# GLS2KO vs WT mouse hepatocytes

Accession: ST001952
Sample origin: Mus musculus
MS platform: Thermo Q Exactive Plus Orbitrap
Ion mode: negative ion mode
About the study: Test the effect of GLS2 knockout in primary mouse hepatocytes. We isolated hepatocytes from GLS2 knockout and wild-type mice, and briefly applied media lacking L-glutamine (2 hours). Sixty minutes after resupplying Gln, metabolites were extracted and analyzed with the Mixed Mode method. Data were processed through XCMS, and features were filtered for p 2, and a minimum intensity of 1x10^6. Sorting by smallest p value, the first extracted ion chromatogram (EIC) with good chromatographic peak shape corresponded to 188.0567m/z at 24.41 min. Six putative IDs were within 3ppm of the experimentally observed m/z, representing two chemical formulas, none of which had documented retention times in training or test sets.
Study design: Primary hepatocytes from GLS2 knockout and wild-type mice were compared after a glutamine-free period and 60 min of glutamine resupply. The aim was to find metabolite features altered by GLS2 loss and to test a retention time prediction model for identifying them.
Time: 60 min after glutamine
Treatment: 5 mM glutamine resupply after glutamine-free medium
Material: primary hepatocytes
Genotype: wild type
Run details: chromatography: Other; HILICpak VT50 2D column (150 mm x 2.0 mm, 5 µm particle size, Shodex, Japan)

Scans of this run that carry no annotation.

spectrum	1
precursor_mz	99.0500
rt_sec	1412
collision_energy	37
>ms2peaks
82.954 <100>
$$$$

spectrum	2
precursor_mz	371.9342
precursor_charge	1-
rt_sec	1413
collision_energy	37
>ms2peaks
71.302 <1> 126.905 <100>
$$$$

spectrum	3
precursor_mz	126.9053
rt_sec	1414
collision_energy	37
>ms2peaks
126.905 <100>
$$$$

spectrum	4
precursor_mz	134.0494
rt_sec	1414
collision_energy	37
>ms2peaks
53.491 <4> 60.303 <4> 63.155 <4> 63.330 <5> 92.025 <6> 105.555 <4>
107.037 <26> 134.048 <100>
$$$$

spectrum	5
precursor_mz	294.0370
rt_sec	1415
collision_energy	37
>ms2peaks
78.959 <31> 96.970 <100> 102.056 <32> 118.962 <7> 170.997 <7> 174.078 <13>
219.173 <7> 222.016 <25> 253.187 <8>
$$$$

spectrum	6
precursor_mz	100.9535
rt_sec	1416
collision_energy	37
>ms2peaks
84.951 <100>
$$$$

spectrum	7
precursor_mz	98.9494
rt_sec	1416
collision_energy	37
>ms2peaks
82.954 <5> 98.949 <100>
$$$$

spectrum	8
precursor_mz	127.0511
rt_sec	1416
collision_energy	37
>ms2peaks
126.905 <100> 127.050 <1>
$$$$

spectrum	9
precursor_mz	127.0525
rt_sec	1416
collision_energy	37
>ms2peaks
126.905 <100> 127.052 <1>
$$$$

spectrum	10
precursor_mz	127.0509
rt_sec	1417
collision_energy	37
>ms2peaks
126.905 <100> 127.052 <1>
$$$$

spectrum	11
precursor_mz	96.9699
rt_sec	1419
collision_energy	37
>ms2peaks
78.959 <100> 96.970 <11>
$$$$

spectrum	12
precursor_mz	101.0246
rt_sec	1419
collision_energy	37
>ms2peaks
84.952 <100>
$$$$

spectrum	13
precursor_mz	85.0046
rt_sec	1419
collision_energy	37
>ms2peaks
50.003 <44> 51.070 <37> 58.748 <41> 58.769 <47> 85.005 <100>
$$$$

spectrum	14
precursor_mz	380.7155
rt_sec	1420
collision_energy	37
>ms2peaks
71.119 <2> 126.905 <100> 380.716 <11>
$$$$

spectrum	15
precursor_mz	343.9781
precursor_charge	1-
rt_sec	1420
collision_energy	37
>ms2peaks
57.044 <3> 71.308 <3> 71.312 <3> 73.694 <3> 76.179 <3> 98.949 <100>
165.341 <4> 216.600 <4> 224.727 <4> 302.859 <3>
$$$$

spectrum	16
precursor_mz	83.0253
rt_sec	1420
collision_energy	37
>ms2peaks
58.944 <4> 66.510 <4> 67.424 <5> 72.756 <5> 83.025 <100>
$$$$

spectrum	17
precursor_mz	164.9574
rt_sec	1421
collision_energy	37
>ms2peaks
78.959 <40> 96.970 <100> 121.030 <4>
$$$$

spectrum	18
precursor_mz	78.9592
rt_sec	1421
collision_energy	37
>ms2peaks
62.964 <1> 78.959 <100>
$$$$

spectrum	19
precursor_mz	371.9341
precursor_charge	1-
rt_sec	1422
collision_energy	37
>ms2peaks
72.224 <2> 72.227 <1> 126.905 <100> 127.824 <1> 169.232 <1> 216.323 <1>
265.759 <1>
$$$$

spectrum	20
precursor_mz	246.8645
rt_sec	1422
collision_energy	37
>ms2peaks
126.905 <100> 246.865 <2>
$$$$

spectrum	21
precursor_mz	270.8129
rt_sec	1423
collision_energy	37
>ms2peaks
78.959 <1> 126.905 <100> 186.939 <1> 270.812 <1>
$$$$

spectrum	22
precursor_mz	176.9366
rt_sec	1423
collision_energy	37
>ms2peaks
54.597 <2> 56.315 <2> 66.148 <2> 78.959 <100> 155.211 <3> 158.926 <20>
176.937 <12>
$$$$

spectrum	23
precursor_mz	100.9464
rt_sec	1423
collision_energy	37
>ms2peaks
84.951 <4> 100.946 <100>
$$$$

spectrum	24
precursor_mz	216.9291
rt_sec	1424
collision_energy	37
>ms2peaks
71.888 <4> 78.959 <62> 96.970 <100> 198.918 <13>
$$$$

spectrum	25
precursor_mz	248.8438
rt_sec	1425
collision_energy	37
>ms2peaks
76.923 <4> 98.949 <100> 112.986 <17> 126.905 <7> 248.845 <16>
$$$$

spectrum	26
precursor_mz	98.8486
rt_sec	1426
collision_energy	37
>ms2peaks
71.023 <13> 82.954 <100>
$$$$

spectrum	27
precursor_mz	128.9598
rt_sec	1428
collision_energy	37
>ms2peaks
53.536 <18> 55.808 <19> 69.946 <20> 70.750 <19> 71.064 <100> 73.132 <21>
75.270 <19> 95.777 <17>
$$$$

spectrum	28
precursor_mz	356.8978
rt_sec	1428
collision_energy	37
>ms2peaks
69.740 <3> 80.292 <3> 119.088 <3> 126.905 <100> 127.744 <3> 136.497 <3>
219.429 <3>
$$$$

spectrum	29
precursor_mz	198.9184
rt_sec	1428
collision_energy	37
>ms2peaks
50.460 <4> 57.823 <4> 58.292 <4> 62.035 <4> 69.765 <4> 78.959 <100>
158.227 <4> 161.972 <4>
$$$$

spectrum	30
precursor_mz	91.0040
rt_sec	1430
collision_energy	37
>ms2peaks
50.961 <99> 50.964 <87> 55.074 <83> 58.087 <100> 58.916 <85> 66.985 <99>
68.056 <87> 70.907 <87> 80.078 <88> 88.881 <83>
$$$$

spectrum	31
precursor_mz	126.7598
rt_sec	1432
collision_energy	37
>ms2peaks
126.905 <100>
$$$$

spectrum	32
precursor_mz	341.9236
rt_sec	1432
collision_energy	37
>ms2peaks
51.213 <3> 62.200 <3> 66.902 <3> 101.220 <3> 126.905 <100> 146.386 <3>
148.764 <3> 173.456 <3> 282.939 <3> 310.470 <3>
$$$$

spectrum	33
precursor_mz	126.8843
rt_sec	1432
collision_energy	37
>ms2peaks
126.905 <100> 127.052 <1>
$$$$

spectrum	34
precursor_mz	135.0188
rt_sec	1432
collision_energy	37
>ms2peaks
59.055 <39> 63.356 <41> 71.014 <66> 71.662 <54> 117.009 <100>
$$$$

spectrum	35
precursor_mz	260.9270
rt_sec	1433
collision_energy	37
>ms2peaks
65.642 <21> 71.434 <100> 71.438 <27> 78.709 <25> 78.959 <29> 97.384 <29>
102.744 <27> 119.030 <23> 155.786 <22>
$$$$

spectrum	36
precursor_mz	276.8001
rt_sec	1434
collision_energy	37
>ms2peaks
126.905 <100> 276.800 <83>
$$$$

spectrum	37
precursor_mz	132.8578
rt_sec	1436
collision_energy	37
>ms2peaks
71.014 <80> 72.993 <17> 89.025 <9> 115.004 <100>
$$$$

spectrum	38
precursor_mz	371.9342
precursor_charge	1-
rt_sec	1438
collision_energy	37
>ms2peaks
71.400 <2> 126.905 <100>
$$$$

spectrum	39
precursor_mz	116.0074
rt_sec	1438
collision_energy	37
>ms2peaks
64.267 <77> 70.553 <66> 72.018 <100> 82.510 <83>
$$$$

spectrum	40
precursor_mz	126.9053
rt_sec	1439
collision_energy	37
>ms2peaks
126.905 <100>
$$$$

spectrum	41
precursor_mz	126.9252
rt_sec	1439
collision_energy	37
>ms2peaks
126.905 <100>
$$$$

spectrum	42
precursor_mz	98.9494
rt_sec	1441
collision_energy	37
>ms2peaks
82.954 <4> 98.949 <100>
$$$$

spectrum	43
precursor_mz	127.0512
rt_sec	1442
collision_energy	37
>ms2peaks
126.905 <100>
$$$$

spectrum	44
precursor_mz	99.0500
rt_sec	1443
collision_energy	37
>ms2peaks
82.954 <100> 99.048 <18>
$$$$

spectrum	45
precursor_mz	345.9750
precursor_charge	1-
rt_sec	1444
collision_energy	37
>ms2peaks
58.024 <16> 79.961 <19> 100.946 <100> 136.101 <20> 261.829 <18> 279.116 <19>
$$$$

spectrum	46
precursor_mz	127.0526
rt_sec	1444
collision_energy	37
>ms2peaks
126.905 <100>
$$$$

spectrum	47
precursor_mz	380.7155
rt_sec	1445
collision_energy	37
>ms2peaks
126.905 <100> 380.716 <11>
$$$$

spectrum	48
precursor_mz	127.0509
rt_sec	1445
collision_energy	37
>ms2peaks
126.905 <100> 127.049 <1>
$$$$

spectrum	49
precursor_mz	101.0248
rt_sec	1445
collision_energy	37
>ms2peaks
84.952 <100>
$$$$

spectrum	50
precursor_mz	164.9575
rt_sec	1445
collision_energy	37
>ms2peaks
73.892 <1> 78.959 <42> 79.107 <2> 81.890 <1> 96.970 <100> 121.030 <4>
$$$$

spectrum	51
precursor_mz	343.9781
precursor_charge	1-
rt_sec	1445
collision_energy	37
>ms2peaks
71.340 <4> 78.123 <4> 80.027 <4> 85.812 <5> 98.949 <100> 181.008 <5>
$$$$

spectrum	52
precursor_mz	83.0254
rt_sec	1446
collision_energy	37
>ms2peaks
50.144 <4> 60.466 <5> 67.471 <5> 77.005 <4> 83.025 <100>
$$$$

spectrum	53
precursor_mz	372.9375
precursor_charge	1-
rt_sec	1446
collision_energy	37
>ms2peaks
61.780 <2> 67.240 <1> 100.485 <1> 123.642 <2> 126.905 <100> 133.015 <3>
274.945 <1>
$$$$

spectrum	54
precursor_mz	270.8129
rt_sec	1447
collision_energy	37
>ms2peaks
126.905 <100> 196.948 <1> 270.812 <1>
$$$$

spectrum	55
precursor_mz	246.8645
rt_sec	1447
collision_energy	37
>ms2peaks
75.049 <3> 78.959 <18> 126.905 <100> 168.002 <3> 188.241 <3> 230.024 <10>
246.866 <4>
$$$$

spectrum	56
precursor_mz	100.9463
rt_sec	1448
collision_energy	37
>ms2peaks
84.951 <4> 100.946 <100>
$$$$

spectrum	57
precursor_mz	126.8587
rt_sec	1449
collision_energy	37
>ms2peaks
126.905 <100>
$$$$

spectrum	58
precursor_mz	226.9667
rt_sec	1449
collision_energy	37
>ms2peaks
99.926 <16> 102.989 <16> 126.906 <8> 130.984 <91> 158.806 <7> 158.979 <100>
208.065 <8> 216.251 <7> 223.153 <6>
$$$$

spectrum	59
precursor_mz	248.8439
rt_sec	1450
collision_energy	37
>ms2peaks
98.949 <100> 112.986 <5> 126.906 <11> 248.845 <15>
$$$$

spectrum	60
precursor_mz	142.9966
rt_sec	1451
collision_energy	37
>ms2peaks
59.744 <13> 71.733 <30> 75.009 <100> 77.216 <12> 114.989 <14>
$$$$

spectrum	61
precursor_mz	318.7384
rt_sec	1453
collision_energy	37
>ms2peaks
92.057 <3> 126.905 <26> 162.028 <3> 318.738 <100>
$$$$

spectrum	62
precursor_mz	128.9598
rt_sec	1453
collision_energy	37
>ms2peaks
54.707 <41> 68.873 <43> 71.886 <57> 71.890 <100> 81.825 <50> 88.081 <51>
107.727 <48>
$$$$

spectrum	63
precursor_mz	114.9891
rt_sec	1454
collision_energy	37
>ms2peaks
54.944 <11> 71.014 <14> 102.989 <100>
$$$$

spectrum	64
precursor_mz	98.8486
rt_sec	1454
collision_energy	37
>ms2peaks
82.954 <100>
$$$$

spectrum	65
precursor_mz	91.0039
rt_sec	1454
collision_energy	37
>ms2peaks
62.645 <65> 63.850 <70> 72.403 <100> 76.252 <74>
$$$$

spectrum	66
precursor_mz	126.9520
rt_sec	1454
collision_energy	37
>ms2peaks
126.905 <100> 127.049 <1>
$$$$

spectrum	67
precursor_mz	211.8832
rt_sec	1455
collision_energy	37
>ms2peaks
60.736 <4> 68.643 <4> 79.242 <4> 110.251 <4> 126.906 <100> 151.410 <4>
$$$$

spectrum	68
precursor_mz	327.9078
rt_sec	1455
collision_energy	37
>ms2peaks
126.905 <100>
$$$$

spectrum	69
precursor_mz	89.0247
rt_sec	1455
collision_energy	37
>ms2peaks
73.102 <89> 73.105 <66> 85.669 <60> 89.025 <100>
$$$$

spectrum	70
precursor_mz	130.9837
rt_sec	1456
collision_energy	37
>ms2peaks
53.773 <83> 75.415 <98> 88.203 <100> 98.099 <78>
$$$$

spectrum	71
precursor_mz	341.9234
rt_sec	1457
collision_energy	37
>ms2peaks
59.841 <2> 72.408 <4> 85.120 <2> 89.625 <3> 95.668 <2> 97.705 <3>
110.136 <2> 126.906 <100> 157.256 <2>
$$$$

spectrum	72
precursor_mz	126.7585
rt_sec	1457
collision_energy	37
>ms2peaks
126.905 <100> 127.049 <1>
$$$$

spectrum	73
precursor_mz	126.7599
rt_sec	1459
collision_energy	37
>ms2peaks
126.905 <100>
$$$$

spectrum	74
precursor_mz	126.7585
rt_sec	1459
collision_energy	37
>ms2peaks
126.905 <100> 127.049 <1>
$$$$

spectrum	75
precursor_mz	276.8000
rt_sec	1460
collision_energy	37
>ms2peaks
126.905 <100> 276.800 <82>
$$$$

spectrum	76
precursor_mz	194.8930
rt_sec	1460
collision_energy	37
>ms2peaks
96.970 <6> 126.905 <100> 172.118 <1> 194.893 <4>
$$$$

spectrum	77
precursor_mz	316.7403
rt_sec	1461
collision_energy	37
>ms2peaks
56.341 <1> 58.864 <1> 59.720 <1> 60.212 <1> 94.242 <1> 111.867 <1>
126.905 <25> 316.741 <100>
$$$$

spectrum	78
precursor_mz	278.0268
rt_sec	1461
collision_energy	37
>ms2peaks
74.016 <3> 98.025 <3> 121.065 <3> 150.018 <6> 164.033 <4> 166.050 <4>
168.028 <7> 210.039 <100> 278.027 <4>
$$$$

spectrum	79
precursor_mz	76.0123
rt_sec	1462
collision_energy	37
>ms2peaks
68.431 <13> 76.012 <100>
$$$$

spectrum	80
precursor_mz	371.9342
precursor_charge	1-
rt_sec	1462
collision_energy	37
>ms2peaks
126.905 <100>
$$$$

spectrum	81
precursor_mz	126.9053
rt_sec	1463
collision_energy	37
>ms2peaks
126.905 <100>
$$$$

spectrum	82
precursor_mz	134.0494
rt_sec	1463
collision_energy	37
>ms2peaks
67.328 <5> 74.576 <4> 79.837 <6> 95.333 <6> 107.037 <33> 111.056 <5>
134.048 <100>
$$$$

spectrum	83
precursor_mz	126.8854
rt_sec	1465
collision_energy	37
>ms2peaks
126.906 <100>
$$$$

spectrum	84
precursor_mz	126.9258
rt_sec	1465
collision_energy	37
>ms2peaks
126.905 <100> 127.049 <1>
$$$$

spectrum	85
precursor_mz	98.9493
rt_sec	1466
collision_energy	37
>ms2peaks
82.954 <4> 98.949 <100>
$$$$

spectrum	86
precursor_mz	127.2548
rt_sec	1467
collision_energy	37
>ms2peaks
126.905 <100> 127.050 <1>
$$$$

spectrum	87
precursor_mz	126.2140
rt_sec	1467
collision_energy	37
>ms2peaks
50.251 <61> 50.572 <57> 60.773 <54> 72.390 <100> 74.582 <53> 82.385 <65>
86.686 <58> 126.211 <89>
$$$$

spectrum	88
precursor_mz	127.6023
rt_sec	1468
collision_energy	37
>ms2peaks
61.244 <100> 66.964 <99> 71.293 <90> 79.852 <78>
$$$$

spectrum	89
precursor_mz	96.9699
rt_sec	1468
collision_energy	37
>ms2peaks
71.981 <2> 78.959 <100> 96.970 <12>
$$$$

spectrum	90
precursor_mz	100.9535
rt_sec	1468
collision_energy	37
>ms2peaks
84.951 <100>
$$$$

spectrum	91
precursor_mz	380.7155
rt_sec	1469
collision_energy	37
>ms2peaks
71.110 <4> 126.905 <100> 380.716 <13>
$$$$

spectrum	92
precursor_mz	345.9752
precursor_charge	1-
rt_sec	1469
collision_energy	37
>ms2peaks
72.106 <22> 74.941 <10> 100.946 <100> 120.143 <10> 210.039 <61> 269.246 <12>
278.026 <27>
$$$$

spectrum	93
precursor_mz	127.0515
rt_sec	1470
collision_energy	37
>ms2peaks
126.905 <100>
$$$$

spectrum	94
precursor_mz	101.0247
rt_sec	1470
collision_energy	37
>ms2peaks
84.951 <100>
$$$$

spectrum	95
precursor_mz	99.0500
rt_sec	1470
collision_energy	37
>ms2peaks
82.954 <100> 99.047 <12>
$$$$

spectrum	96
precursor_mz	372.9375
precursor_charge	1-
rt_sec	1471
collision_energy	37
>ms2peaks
54.389 <2> 65.195 <2> 71.119 <12> 76.893 <2> 82.750 <2> 86.661 <2>
126.905 <100> 143.023 <2> 264.631 <2>
$$$$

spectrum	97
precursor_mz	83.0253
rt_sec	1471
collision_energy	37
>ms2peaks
81.612 <6> 83.025 <100>
$$$$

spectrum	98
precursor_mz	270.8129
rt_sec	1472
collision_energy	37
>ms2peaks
72.075 <2> 96.012 <1> 126.905 <100> 270.813 <1>
$$$$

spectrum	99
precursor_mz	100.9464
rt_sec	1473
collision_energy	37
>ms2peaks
84.951 <4> 100.946 <100>
$$$$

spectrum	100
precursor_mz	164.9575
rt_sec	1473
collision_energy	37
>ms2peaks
78.959 <55> 96.970 <100> 120.955 <6> 121.030 <5>
$$$$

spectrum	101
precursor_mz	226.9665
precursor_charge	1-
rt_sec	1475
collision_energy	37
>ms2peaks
102.989 <20> 130.984 <91> 158.979 <100> 163.869 <5>
$$$$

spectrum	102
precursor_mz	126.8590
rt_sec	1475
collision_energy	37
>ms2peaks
126.905 <100> 127.049 <1>
$$$$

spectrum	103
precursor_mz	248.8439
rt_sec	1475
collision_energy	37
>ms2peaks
98.949 <100> 112.986 <3> 126.905 <10> 248.844 <18>
$$$$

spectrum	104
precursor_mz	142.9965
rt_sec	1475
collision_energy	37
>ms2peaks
75.009 <100> 75.098 <12> 113.892 <14> 114.989 <59> 137.120 <14>
$$$$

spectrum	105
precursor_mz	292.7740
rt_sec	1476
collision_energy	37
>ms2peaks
82.007 <3> 126.905 <100> 210.926 <3> 292.775 <31>
$$$$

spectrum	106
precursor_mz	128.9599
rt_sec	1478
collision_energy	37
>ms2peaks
53.645 <27> 54.178 <31> 68.186 <30> 71.888 <100> 73.053 <31> 85.030 <31>
122.535 <26>
$$$$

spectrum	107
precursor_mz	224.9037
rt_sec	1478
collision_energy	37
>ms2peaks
71.061 <11> 71.066 <4> 74.906 <2> 126.905 <100> 224.904 <2>
$$$$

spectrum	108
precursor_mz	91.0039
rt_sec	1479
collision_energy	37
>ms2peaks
52.392 <98> 54.076 <92> 58.011 <100> 84.632 <98>
$$$$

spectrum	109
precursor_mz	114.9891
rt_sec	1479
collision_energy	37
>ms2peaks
53.841 <8> 56.668 <8> 71.846 <8> 71.849 <19> 74.667 <9> 75.644 <9>
77.242 <9> 88.856 <8> 97.384 <10> 102.989 <100>
$$$$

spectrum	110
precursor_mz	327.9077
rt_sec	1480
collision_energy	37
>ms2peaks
126.905 <100>
$$$$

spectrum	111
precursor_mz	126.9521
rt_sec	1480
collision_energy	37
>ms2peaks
126.905 <100> 127.050 <1>
$$$$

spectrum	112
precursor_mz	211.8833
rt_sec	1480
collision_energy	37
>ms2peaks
109.498 <4> 126.906 <100> 211.883 <6>
$$$$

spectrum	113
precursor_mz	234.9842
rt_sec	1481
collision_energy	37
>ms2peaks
55.680 <4> 130.360 <4> 166.997 <100> 185.586 <4>
$$$$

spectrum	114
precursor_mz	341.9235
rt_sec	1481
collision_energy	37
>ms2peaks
64.867 <2> 74.847 <2> 82.441 <2> 126.905 <100> 148.367 <2> 162.390 <2>
166.997 <4>
$$$$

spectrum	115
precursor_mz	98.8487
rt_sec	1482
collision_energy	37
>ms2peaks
82.954 <100>
$$$$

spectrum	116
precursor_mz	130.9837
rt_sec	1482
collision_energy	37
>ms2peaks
68.190 <70> 70.687 <70> 101.692 <70> 125.570 <72> 127.266 <100>
$$$$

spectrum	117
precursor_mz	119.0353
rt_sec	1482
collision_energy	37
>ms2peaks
61.224 <17> 65.567 <19> 70.194 <19> 71.363 <100> 119.036 <27>
$$$$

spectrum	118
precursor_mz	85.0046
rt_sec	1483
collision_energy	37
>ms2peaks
50.974 <21> 52.147 <26> 55.481 <23> 61.687 <25> 72.601 <38> 85.005 <100>
$$$$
